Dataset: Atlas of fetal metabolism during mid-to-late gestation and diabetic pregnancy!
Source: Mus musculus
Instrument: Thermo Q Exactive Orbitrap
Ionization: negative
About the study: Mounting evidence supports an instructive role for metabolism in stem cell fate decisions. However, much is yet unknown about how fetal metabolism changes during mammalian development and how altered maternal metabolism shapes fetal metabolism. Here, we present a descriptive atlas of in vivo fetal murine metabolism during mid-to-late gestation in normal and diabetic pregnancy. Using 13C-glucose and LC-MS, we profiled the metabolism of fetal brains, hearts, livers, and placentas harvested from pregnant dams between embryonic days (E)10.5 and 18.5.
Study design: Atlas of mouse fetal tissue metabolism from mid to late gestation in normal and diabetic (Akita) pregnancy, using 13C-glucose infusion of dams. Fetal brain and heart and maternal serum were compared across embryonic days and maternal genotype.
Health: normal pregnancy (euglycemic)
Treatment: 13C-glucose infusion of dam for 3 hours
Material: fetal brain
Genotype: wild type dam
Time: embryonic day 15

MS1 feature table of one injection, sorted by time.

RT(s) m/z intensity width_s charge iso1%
161 121.0138 1.6e5 29 - -
161 242.9821 1.5e5 38 - -
161 210.0068 6.8e4 32 - -
161 184.9320 3.7e4 41 - -
161 121.0471 3.6e4 32 - -
161 355.0970 2.0e4 96 - -
161 182.9428 1.7e4 58 - -
161 364.0188 1.3e4 16 - -
161 140.9642 1.2e4 48 - -
161 132.9280 1.2e4 38 - -
165 182.9354 1.1e5 32 - -
165 121.0436 1.0e5 13 - -
165 144.0111 9.2e4 42 - -
165 184.9669 5.9e4 35 - -
165 182.9966 3.1e4 64 - -
165 105.9346 2.5e4 103 - -
168 121.0629 1.4e5 38 - -
168 122.9661 8.0e4 134 - -
168 100.0212 7.5e4 45 - -
168 290.0287 3.7e4 80 - -
168 174.0761 3.5e4 61 - -
168 199.0171 3.4e4 19 - -
168 138.0547 2.7e4 48 - -
168 197.0218 2.3e4 32 - -
168 182.9802 2.3e4 125 - -
168 166.0604 2.0e4 38 - -
168 126.0546 1.9e4 93 - -
168 276.0542 1.8e4 38 - -
168 206.9488 1.7e4 80 - -
168 416.9473 1.4e4 29 - -
171 206.0457 1.5e5 134 - -
171 250.0360 1.2e5 106 - -
171 113.0342 8.9e4 29 - -
171 191.0814 4.9e4 38 - -
171 343.0626 3.3e4 74 - -
171 272.0182 2.9e4 74 - -
171 204.0325 2.9e4 45 - -
171 312.0105 2.8e4 61 - -
171 156.9420 2.1e4 96 - -
171 138.9402 2.0e4 109 - -
171 174.9535 1.9e4 87 - -
171 228.9310 1.9e4 71 - -
171 211.0365 1.7e4 29 - -
171 114.9566 1.5e4 109 - -
171 208.9338 1.3e4 55 - -
171 278.1135 1.3e4 48 - -
174 177.0216 1.2e5 35 - -
174 182.8984 1.1e5 74 - -
174 192.0325 8.9e4 45 1 15
174 188.9383 4.6e4 90 - -
174 165.9963 3.1e4 96 - -
174 173.9564 3.0e4 74 - -
174 235.9527 2.6e4 38 - -
174 187.1075 2.6e4 71 - -
174 204.9123 2.4e4 80 - -
174 114.0546 2.3e4 119 - -
174 186.1489 2.0e4 42 - -
174 151.0058 1.9e4 48 - -
174 284.0882 1.7e4 29 - -
174 168.9983 1.4e4 32 - -
174 145.0241 1.4e4 19 - -
174 188.0013 1.3e4 16 - -
177 290.0624 5.9e4 26 - -
177 121.0639 5.6e4 19 - -
177 140.9767 2.8e4 90 - -
177 215.0464 2.7e4 147 - -
177 397.1720 2.3e4 19 - -
177 195.0426 2.1e4 42 - -
177 410.0413 2.0e4 99 - -
177 210.0434 1.8e4 35 - -
177 230.1388 1.7e4 36 - -
177 266.0100 1.6e4 80 - -
177 85.0029 1.4e4 116 - -
177 255.0472 1.3e4 26 - -
177 491.9895 1.3e4 48 - -
180 217.1184 6.0e4 48 - -
180 281.0887 3.6e4 35 - -
180 152.0451 2.6e4 32 - -
180 137.0342 2.5e4 83 - -
180 263.0436 2.2e4 22 - -
180 316.0442 1.5e4 48 - -
184 227.0664 1.1e5 32 1 14
184 133.9904 4.9e4 32 - -
184 197.9622 3.2e4 23 - -
184 149.0455 3.1e4 35 - -
184 219.0000 2.8e4 39 - -
184 249.0488 1.7e4 22 - -
184 297.9165 1.5e4 74 - -
184 288.0574 1.4e4 55 - -
187 217.0029 9.2e4 42 - -
187 158.0446 6.1e4 42 - -
187 255.0882 4.0e4 42 - -
187 220.9353 3.8e4 109 - -
187 111.0069 3.1e4 48 - -
187 310.1151 2.5e4 42 - -
187 320.8946 2.1e4 93 - -
187 292.1396 2.0e4 45 - -
187 166.0602 1.9e4 32 - -
187 160.0965 1.9e4 55 - -
187 277.1190 1.5e4 45 - -
